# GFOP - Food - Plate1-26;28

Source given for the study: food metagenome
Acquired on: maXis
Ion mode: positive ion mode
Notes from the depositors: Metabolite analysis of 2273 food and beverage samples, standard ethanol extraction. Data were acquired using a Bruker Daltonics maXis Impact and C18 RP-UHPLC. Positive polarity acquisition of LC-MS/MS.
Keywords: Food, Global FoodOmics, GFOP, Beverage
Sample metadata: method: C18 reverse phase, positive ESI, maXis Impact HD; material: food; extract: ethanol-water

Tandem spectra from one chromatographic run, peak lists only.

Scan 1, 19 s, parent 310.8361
**Main peaks (> 10 %)** 110.0714; 111.0732; 146.9968; 165.0070; 183.1486; 209.0336; 231.1238; 235.0829; 249.1357; 306.1167

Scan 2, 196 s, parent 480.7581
**Main peaks (> 10 %)** 70.0667; 110.0712; 213.0853; 230.1123; 231.1208; 251.1525; 325.1872; 351.2339; 389.2127; 476.7802

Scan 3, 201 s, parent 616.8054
**Main peaks (> 10 %)** 217.1168; 269.1047; 298.1728; 304.1507; 323.1693; 391.1716; 397.1637; 477.9854; 540.0012; 558.0105

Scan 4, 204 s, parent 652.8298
**Main peaks (> 10 %)** 213.0876; 230.1110; 231.1132; 365.1891
**Other peaks (≤ 10 %)** 227.1046; 243.1069; 280.1058; 341.1836; 382.2161; 493.2564

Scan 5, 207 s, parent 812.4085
**Main peaks (> 10 %)** 227.1008; 230.1117; 314.1320; 326.1682; 484.2368; 555.2775; 565.2923; 583.3039; 584.3068; 812.4074

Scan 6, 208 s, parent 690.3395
**Main peaks (> 10 %)** 217.1200; 226.1174; 318.1637; 328.1636; 345.1900; 346.1739; 446.2365; 456.2211; 474.2307; 690.3409

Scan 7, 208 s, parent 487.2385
**Main peaks (> 10 %)** 129.1014; 136.0744; 137.0780; 181.0959; 292.1271; 390.1626
**Other peaks (≤ 10 %)** 119.0478; 147.0424; 226.1171; 407.1898

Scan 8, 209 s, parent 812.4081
**Main peaks (> 10 %)** 227.1003; 230.1113; 314.1320; 326.1681; 484.2362; 555.2733; 565.2918; 583.3035; 584.3069; 812.4099

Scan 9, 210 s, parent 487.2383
**Main peaks (> 10 %)** 129.1014; 136.0742; 147.0422; 181.0964; 226.1155; 292.1265; 390.1640
**Other peaks (≤ 10 %)** 119.0485; 137.0777; 407.1847

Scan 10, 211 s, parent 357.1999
**Main peaks (> 10 %)** 86.0953; 91.0532; 119.0475; 136.0742; 137.0780; 141.1004; 155.1167; 183.1118; 200.1378; 239.1473

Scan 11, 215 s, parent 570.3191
**Main peaks (> 10 %)** 186.1214; 198.1217; 226.1161; 242.1478; 243.1317; 260.1572; 340.1841; 357.2096; 358.2130
**Other peaks (≤ 10 %)** 227.1198

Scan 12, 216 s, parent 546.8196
**Main peaks (> 10 %)** 129.1018; 147.0752; 216.0954; 226.1531; 244.1264; 245.1285; 540.3102
**Other peaks (≤ 10 %)** 227.1013; 325.2188; 438.3038

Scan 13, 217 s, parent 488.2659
**Main peaks (> 10 %)** 86.0960; 102.0537; 181.0585; 199.0686; 200.1371; 216.0955; 226.0796; 244.0898; 245.1831; 294.1417

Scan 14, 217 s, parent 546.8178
**Main peaks (> 10 %)** 105.0653; 130.0487; 147.0747; 216.0955; 226.1525; 244.1269; 245.1287; 325.2192; 540.3053
**Other peaks (≤ 10 %)** 438.3021

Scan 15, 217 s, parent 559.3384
**Main peaks (> 10 %)** 86.0962; 199.1788; 202.0795; 227.1734; 229.1154; 246.1424; 270.1426; 316.1473; 333.1732; 429.2305

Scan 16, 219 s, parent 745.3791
**Main peaks (> 10 %)** 155.0795; 183.1472; 230.1109; 240.1682; 341.2146; 488.2814; 498.2671; 516.2756; 517.2788; 745.3788

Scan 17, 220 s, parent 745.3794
**Main peaks (> 10 %)** 183.1469; 230.1107; 231.1121; 240.1678; 341.2155; 369.2093; 488.2818; 498.2664; 516.2770; 745.3795

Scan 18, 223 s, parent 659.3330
**Main peaks (> 10 %)** 217.1313; 245.1111; 246.1140; 268.1628; 489.2286
**Other peaks (≤ 10 %)** 171.1112; 387.2355; 392.1777; 415.2293; 490.2317

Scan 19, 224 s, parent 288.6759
**Main peaks (> 10 %)** 110.0700; 116.0688; 178.1324; 223.1530; 251.1484
**Other peaks (≤ 10 %)** 70.0661; 111.0726; 138.0642; 181.1080; 224.1545

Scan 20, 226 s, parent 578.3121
**Main peaks (> 10 %)** 116.0687; 136.0744; 173.1271; 201.1213; 211.1421; 223.1534; 235.1403; 251.1465; 279.1313; 300.1884

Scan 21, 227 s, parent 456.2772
**Main peaks (> 10 %)** 86.0959; 116.0692; 155.1164; 183.1115; 200.1375; 201.1401; 228.1323
**Other peaks (≤ 10 %)** 141.1001; 229.1508; 341.2155

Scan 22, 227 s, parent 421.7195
**Main peaks (> 10 %)** 70.0650; 155.0787; 183.1473; 213.0853; 217.1308; 230.1112; 231.1141; 245.1256; 306.1425; 403.1938

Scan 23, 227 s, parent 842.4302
**Main peaks (> 10 %)** 230.1111; 341.2156; 403.1933; 585.3329; 613.3278; 614.3311; 842.4319
**Other peaks (≤ 10 %)** 346.1730; 500.2451; 586.3359

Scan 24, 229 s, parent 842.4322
**Main peaks (> 10 %)** 230.1113; 341.2159; 346.1732; 403.1938; 500.2434; 585.3344; 613.3287; 614.3323; 842.4313
**Other peaks (≤ 10 %)** 586.3372

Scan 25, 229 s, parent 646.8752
**Main peaks (> 10 %)** 147.0749; 226.1535; 244.1270; 245.1292
**Other peaks (≤ 10 %)** 130.0488; 173.1266; 201.1219; 227.0995; 438.3043; 634.4209

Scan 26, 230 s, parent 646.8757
**Main peaks (> 10 %)** 147.0749; 173.1270; 226.1534; 244.1266; 245.1287
**Other peaks (≤ 10 %)** 130.0486; 201.1213; 227.1014; 438.3043; 634.4217

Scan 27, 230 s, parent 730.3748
**Main peaks (> 10 %)** 199.1073; 227.1012; 242.1487; 263.1392; 340.1842; 489.2340; 490.2368
**Other peaks (≤ 10 %)** 131.1166; 341.1858; 468.2408

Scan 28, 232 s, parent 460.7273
**Main peaks (> 10 %)** 198.1093; 216.1189; 234.1290; 245.1082; 249.1537; 279.1656; 297.1750; 325.1720; 348.1850; 396.2049

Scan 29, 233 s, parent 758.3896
**Main peaks (> 10 %)** 199.1395; 217.1285; 245.1080; 246.1113; 489.2229; 490.2257; 514.2902; 560.2584; 758.3899
**Other peaks (≤ 10 %)** 392.1724

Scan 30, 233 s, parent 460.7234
**Main peaks (> 10 %)** 198.1084; 216.1172; 217.1258; 234.1281; 245.1072; 249.1541; 279.1635; 297.1747; 325.1684; 396.2001
